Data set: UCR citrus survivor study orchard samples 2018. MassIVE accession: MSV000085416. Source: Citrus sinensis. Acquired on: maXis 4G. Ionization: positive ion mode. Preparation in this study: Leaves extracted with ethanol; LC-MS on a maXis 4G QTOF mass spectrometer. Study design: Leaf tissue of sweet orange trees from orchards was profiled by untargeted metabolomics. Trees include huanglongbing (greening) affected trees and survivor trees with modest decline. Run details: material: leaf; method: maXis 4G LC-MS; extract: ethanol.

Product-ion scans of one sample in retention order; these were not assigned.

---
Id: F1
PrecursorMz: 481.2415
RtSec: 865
mz: [123.042,153.055,181.087,195.098,223.099,225.065,237.108,251.069,251.122,269.080,353.153,479.225,479.294,481.246]
RelativeIntensity: [24,31,23,32,24,26,23,91,32,40,24,74,31,100]

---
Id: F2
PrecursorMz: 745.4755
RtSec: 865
mz: [163.075,195.136,196.057,197.083,214.155,283.147,289.205,447.157,455.166,467.246,601.508,743.462,743.598,745.480]
RelativeIntensity: [15,8,8,8,9,11,8,9,9,9,11,18,11,100]

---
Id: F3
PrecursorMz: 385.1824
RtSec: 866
mz: [80.947,83.010,123.041,125.020,181.088,224.981,237.109,247.062,255.129,346.870,349.147,383.171,383.201,385.184]
RelativeIntensity: [20,15,52,15,27,15,18,14,43,15,16,22,41,100]

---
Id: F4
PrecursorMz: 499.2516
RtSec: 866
mz: [90.978,121.061,123.041,181.077,209.079,211.098,226.949,235.129,243.054,250.119,427.184,437.246,497.237,499.255]
RelativeIntensity: [21,21,40,24,39,20,21,23,27,20,21,21,100,67]

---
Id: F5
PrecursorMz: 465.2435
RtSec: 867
mz: [165.044,165.087,195.065,223.950,225.076,226.954,233.106,403.320,405.231,417.233,462.287,463.232,463.274,465.247]
RelativeIntensity: [26,31,24,24,29,100,28,31,41,33,25,41,50,78]

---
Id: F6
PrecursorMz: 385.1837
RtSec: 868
mz: [108.053,123.045,179.066,197.084,208.109,223.097,256.123,267.120,365.295,374.325,383.169,383.204,383.270,385.188]
RelativeIntensity: [19,41,32,25,18,24,23,20,16,15,40,49,22,100]

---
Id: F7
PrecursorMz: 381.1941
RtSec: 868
mz: [90.978,123.042,163.072,215.033,223.094,224.099,230.088,257.077,313.145,314.153,379.167,379.212,379.245,381.191]
RelativeIntensity: [18,26,15,17,25,16,17,39,100,40,17,55,14,81]

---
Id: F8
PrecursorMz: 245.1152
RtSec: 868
mz: [107.967,124.086,131.046,148.090,161.970,175.995,176.967,178.056,189.053,190.056,203.088,213.052,215.023,245.118]
RelativeIntensity: [17,37,9,9,11,8,11,11,41,27,12,11,12,100]

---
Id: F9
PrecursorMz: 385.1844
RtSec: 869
mz: [123.042,137.061,151.074,181.081,183.065,216.925,237.108,253.101,255.120,311.145,318.994,383.158,383.200,385.183]
RelativeIntensity: [62,18,14,18,31,26,17,15,21,15,16,50,33,100]

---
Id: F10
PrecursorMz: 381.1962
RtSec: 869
mz: [137.055,160.044,181.082,189.027,193.084,216.057,257.085,271.094,273.105,313.142,314.160,379.077,379.178,379.230]
RelativeIntensity: [37,12,13,13,25,12,31,18,12,100,14,12,28,23]

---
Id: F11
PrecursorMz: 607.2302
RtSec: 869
mz: [103.016,123.042,200.951,210.109,228.064,237.110,267.124,270.980,323.143,349.142,350.146,351.143,563.555,605.468]
RelativeIntensity: [15,27,19,13,14,27,13,14,23,100,34,18,14,15]

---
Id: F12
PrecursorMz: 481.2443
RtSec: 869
mz: [123.042,151.076,181.084,196.071,226.951,235.129,237.109,251.070,269.086,419.237,478.340,479.233,479.286,479.327]
RelativeIntensity: [28,16,32,17,18,35,36,100,35,20,17,46,50,22]

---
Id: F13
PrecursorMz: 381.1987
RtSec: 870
mz: [123.041,128.952,137.057,158.964,159.045,179.067,184.084,209.081,257.083,313.148,314.147,379.182,379.230,379.261]
RelativeIntensity: [66,16,26,18,17,21,16,24,78,100,23,35,21,32]

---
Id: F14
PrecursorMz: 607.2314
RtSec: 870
mz: [104.990,200.954,228.188,240.962,243.172,244.171,281.079,314.188,346.248,349.140,350.150,351.155,382.186,434.332]
RelativeIntensity: [4,6,5,5,5,6,5,5,11,100,26,6,5,4]

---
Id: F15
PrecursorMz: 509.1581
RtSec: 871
mz: [123.041,209.079,251.072,253.104,265.089,269.079,281.079,299.093,419.210,489.838,507.176,507.236,507.285,507.335]
RelativeIntensity: [22,25,24,15,25,19,100,36,17,18,29,16,17,22]

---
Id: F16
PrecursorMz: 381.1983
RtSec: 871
mz: [123.039,137.058,155.069,181.083,184.980,217.085,243.955,245.077,257.081,309.129,309.186,313.146,336.091,379.168]
RelativeIntensity: [10,8,8,17,8,10,8,17,21,9,9,100,10,14]

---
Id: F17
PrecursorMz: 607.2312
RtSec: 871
mz: [200.952,221.117,223.104,240.001,325.169,345.236,346.244,349.146,350.149,392.813,439.171,537.278,598.016,605.344]
RelativeIntensity: [15,8,9,9,8,19,13,100,24,13,8,9,8,20]

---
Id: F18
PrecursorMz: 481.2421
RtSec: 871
mz: [130.873,184.887,198.189,200.957,206.894,237.110,249.118,251.065,269.085,291.110,298.015,345.243,391.224,479.257]
RelativeIntensity: [27,19,19,21,38,27,24,100,39,22,20,34,20,23]

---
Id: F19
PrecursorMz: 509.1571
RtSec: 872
mz: [90.975,128.953,191.072,205.082,213.043,251.071,252.069,265.080,281.078,282.084,299.093,306.898,507.185,507.310]
RelativeIntensity: [7,15,7,7,9,63,8,12,100,22,27,10,21,8]

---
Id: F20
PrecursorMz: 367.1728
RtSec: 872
mz: [121.060,125.022,133.004,137.059,176.067,181.086,229.015,237.110,251.130,259.104,300.973,323.154,365.194,367.171]
RelativeIntensity: [14,15,16,29,16,43,16,32,16,24,15,17,55,100]

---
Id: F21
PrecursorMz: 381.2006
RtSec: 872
mz: [137.058,179.069,181.081,193.089,206.953,209.081,215.034,215.107,229.085,257.081,271.096,313.146,314.145,379.180]
RelativeIntensity: [12,15,19,11,10,13,17,12,11,38,27,100,19,15]

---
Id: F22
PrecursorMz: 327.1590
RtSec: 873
mz: [90.977,183.077,187.073,227.067,229.053,239.070,241.051,253.085,255.063,259.096,271.097,285.110,297.113,327.161]
RelativeIntensity: [4,4,3,5,4,19,7,7,6,6,20,12,17,100]

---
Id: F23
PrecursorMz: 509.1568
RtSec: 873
mz: [90.978,123.046,251.068,269.080,281.078,282.083,287.122,299.093,300.096,306.904,310.837,381.291,507.172,507.258]
RelativeIntensity: [10,8,45,19,100,25,11,10,22,9,8,9,10,17]

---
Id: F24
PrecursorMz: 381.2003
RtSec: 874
mz: [90.977,107.966,163.078,182.101,203.035,214.062,229.086,243.945,257.085,271.098,279.160,313.147,314.148,379.173]
RelativeIntensity: [16,15,13,13,15,13,12,17,19,21,13,100,51,17]

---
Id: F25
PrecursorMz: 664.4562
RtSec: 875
mz: [144.995,169.075,226.952,252.872,320.858,321.894,345.240,362.926,396.214,397.221,420.210,438.224,662.463,664.457]
RelativeIntensity: [3,3,17,4,3,3,3,4,16,6,8,3,10,100]

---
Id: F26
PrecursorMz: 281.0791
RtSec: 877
mz: [90.977,112.082,114.089,126.969,135.112,161.096,195.170,226.885,239.984,246.886,256.193,258.984,281.081]
RelativeIntensity: [10,17,14,12,6,8,11,8,15,12,10,10,100]

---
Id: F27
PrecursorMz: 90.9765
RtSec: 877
mz: [78.003,78.999,83.938,83.997,88.004,89.004]
RelativeIntensity: [8,29,11,20,100,16]

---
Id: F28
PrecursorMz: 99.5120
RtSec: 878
mz: [78.001,78.998,79.995,88.003,89.000,93.000,93.998,97.009,97.953,98.005]
RelativeIntensity: [5,35,7,100,28,7,6,98,3,35]

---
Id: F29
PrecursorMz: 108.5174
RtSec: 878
mz: [81.034,86.008,87.004,88.004,89.014,96.009,97.008,98.015,98.951,105.012,106.016]
RelativeIntensity: [17,34,54,21,19,38,100,38,20,18,46]

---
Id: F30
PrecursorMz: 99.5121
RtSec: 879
mz: [78.999,79.996,83.997,84.994,86.939,88.004,89.001,92.998,94.008,94.943,97.009,98.008]
RelativeIntensity: [12,3,7,5,3,53,20,4,3,2,100,28]

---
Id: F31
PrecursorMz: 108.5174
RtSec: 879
mz: [77.998,79.002,79.088,80.943,86.006,87.004,88.004,89.008,91.001,95.012,96.010,97.009,98.012,99.012]
RelativeIntensity: [20,3,3,4,12,100,28,8,3,7,36,20,35,4]

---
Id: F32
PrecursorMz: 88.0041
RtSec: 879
mz: [77.999,81.939,84.003,85.005,88.003]
RelativeIntensity: [100,23,25,38,33]

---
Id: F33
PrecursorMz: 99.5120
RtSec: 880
mz: [78.999,79.990,83.997,84.995,86.940,87.001,88.004,89.002,89.026,92.950,93.998,96.007,97.009,98.005]
RelativeIntensity: [29,7,12,5,4,5,100,23,4,4,5,11,81,33]

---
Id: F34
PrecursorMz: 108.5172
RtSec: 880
mz: [77.999,81.936,82.996,86.007,87.004,88.004,94.011,95.012,96.009,97.010,98.014,99.947,105.013,106.014]
RelativeIntensity: [28,5,8,9,100,6,4,6,46,7,19,4,4,5]

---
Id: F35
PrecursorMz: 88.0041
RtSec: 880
mz: [75.943,77.998,81.998,88.005]
RelativeIntensity: [8,100,15,29]

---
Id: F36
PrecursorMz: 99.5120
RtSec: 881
mz: [74.978,78.999,80.099,87.004,88.004,89.001,90.947,92.945,96.011,96.042,97.010,98.008]
RelativeIntensity: [10,17,3,45,100,15,8,8,25,8,79,51]

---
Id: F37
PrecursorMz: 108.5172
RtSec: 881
mz: [77.001,77.998,82.997,86.007,87.004,90.947,95.011,96.010,97.009,98.012,99.014,99.948]
RelativeIntensity: [3,27,7,11,100,4,3,65,5,5,5,2]

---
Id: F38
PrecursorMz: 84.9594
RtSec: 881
mz: [78.512,84.959]
RelativeIntensity: [11,100]

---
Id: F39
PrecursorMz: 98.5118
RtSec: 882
mz: [77.999,79.000,79.998,82.996,83.995,86.006,87.004,88.004,89.002,90.946,95.010,96.009,96.113,97.009]
RelativeIntensity: [11,2,3,3,2,3,100,23,3,2,2,54,2,40]

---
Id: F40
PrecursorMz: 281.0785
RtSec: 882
mz: [113.961,156.889,158.029,190.872,192.911,211.048,231.904,233.931,241.885,257.899,259.894,272.073,275.902,281.080]
RelativeIntensity: [19,21,15,20,21,15,17,18,37,23,39,18,15,100]

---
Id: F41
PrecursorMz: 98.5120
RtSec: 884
mz: [77.999,79.000,82.997,87.004,88.004,96.009,97.010]
RelativeIntensity: [26,3,9,100,8,63,9]

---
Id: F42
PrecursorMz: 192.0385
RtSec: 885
mz: [76.002,84.960,128.950,146.961,149.042,160.018,170.036,172.029,173.870,178.056,179.113,181.030,190.064,192.038]
RelativeIntensity: [25,31,61,44,25,34,42,100,27,43,30,46,43,55]

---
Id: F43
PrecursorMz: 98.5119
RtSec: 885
mz: [77.998,82.992,86.006,87.004,88.005,88.026,94.010,95.009,96.010,97.008]
RelativeIntensity: [12,3,2,100,2,4,2,3,53,9]

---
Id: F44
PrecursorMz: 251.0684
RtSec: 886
mz: [83.092,111.985,159.021,159.043,170.039,203.213,210.915,212.067,218.068,221.064,227.076,228.908,229.046,251.069]
RelativeIntensity: [8,7,8,8,7,7,7,9,10,14,8,7,12,100]

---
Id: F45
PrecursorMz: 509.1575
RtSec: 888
mz: [213.054,229.091,251.068,252.071,265.078,269.079,281.079,282.083,299.090,371.108,386.110,401.113,402.107,410.115]
RelativeIntensity: [3,3,50,8,3,10,100,11,13,3,6,8,3,4]

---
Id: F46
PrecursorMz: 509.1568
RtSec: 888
mz: [213.050,243.064,251.069,252.070,259.096,269.079,272.071,281.078,282.083,283.079,290.083,299.092,386.102,401.110]
RelativeIntensity: [4,3,64,7,3,8,3,100,11,3,3,15,4,5]

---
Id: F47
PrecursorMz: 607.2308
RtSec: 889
mz: [81.032,229.083,244.174,257.064,272.072,281.077,303.052,345.242,346.243,349.142,350.147,386.110,395.116,491.141]
RelativeIntensity: [4,3,3,5,6,16,3,5,7,100,33,15,3,11]

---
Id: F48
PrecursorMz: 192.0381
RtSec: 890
mz: [128.950,135.044,147.046,159.023,160.012,161.017,162.023,168.032,169.020,172.027,173.806,177.043,185.060,192.037]
RelativeIntensity: [62,19,19,29,20,19,21,22,29,24,20,32,39,100]

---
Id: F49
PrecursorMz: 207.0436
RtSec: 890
mz: [84.959,97.852,125.986,128.949,137.967,143.995,158.939,164.942,165.022,174.041,177.091,180.053,200.051,207.046]
RelativeIntensity: [100,12,98,23,14,20,12,12,12,15,12,26,36,48]

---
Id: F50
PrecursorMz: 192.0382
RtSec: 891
mz: [107.961,108.958,128.952,131.976,135.043,141.073,151.010,160.015,172.027,175.036,181.033,185.058,189.058,192.039]
RelativeIntensity: [27,36,79,29,44,42,35,27,100,31,51,50,64,70]

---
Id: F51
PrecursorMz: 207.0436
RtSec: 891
mz: [84.959,100.958,125.988,126.991,128.950,134.001,143.996,145.013,174.040,192.049,196.035,200.048,203.058,207.045]
RelativeIntensity: [82,20,100,21,91,22,38,23,27,25,36,39,24,74]

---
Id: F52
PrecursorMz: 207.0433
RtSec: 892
mz: [84.959,102.967,113.957,125.987,128.952,143.998,146.960,184.949,185.050,187.028,196.040,198.040,201.054,207.041]
RelativeIntensity: [59,14,11,100,16,30,24,14,14,12,12,15,24,17]

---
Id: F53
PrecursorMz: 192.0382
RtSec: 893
mz: [122.968,123.966,128.951,131.050,149.941,158.032,160.017,164.960,168.050,169.025,169.977,172.028,175.033,185.061]
RelativeIntensity: [33,28,62,50,25,24,28,28,23,42,33,39,25,100]

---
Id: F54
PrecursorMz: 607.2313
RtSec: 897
mz: [125.056,213.058,229.087,244.174,272.072,281.078,282.078,345.240,346.241,349.142,350.144,377.105,386.108,395.116]
RelativeIntensity: [3,4,5,3,3,10,4,4,8,100,21,3,11,3]

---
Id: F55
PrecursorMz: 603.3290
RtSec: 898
mz: [81.031,125.058,213.054,228.076,229.086,243.173,281.079,327.156,345.240,346.242,349.142,350.147,374.010,491.144]
RelativeIntensity: [5,6,15,6,8,13,12,6,100,26,87,7,5,13]

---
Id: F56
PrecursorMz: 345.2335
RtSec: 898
mz: [81.032,125.057,185.060,203.183,213.055,214.060,228.076,229.083,243.173,259.096,281.077,305.081,314.085,343.052]
RelativeIntensity: [18,50,36,11,100,10,18,8,90,15,15,24,55,12]

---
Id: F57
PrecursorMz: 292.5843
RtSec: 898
mz: [184.052,213.053,228.042,229.047,229.083,242.973,243.064,244.070,251.069,252.071,269.077,279.058,280.058,289.062]
RelativeIntensity: [3,10,4,5,3,3,14,3,100,13,10,5,12,22]

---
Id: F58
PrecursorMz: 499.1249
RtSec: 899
mz: [175.039,182.072,189.054,205.050,213.054,215.073,229.049,229.086,243.065,259.094,268.101,385.090,394.096,395.100]
RelativeIntensity: [13,20,20,11,47,11,24,24,44,30,15,100,77,12]

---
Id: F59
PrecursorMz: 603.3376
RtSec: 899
mz: [81.031,125.057,213.054,228.079,243.065,243.174,259.096,281.076,345.241,346.243,349.142,350.143,374.009,386.112]
RelativeIntensity: [8,7,25,6,11,26,5,9,99,21,100,10,6,6]

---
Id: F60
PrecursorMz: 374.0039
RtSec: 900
mz: [128.062,144.970,157.065,185.060,186.063,197.063,201.966,213.055,214.061,228.077,229.078,243.065,327.166,331.033]
RelativeIntensity: [4,5,7,48,13,4,4,100,11,14,7,21,8,5]

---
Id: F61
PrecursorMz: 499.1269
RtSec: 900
mz: [175.039,213.055,213.086,214.064,227.073,229.048,229.086,243.066,259.098,268.100,371.093,385.091,394.093,395.096]
RelativeIntensity: [31,65,16,19,27,20,28,47,58,26,16,82,100,17]

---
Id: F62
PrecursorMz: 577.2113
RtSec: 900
mz: [213.054,214.058,243.064,243.170,251.067,321.144,345.241,346.242,347.250,349.140,350.145,351.146]
RelativeIntensity: [9,2,2,3,2,2,4,12,2,100,22,3]

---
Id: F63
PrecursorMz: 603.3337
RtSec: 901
mz: [81.032,125.057,213.055,228.078,243.065,243.172,244.177,345.240,346.245,349.142,350.145,374.011,386.106,491.145]
RelativeIntensity: [8,8,25,8,7,18,6,100,24,83,7,6,7,9]
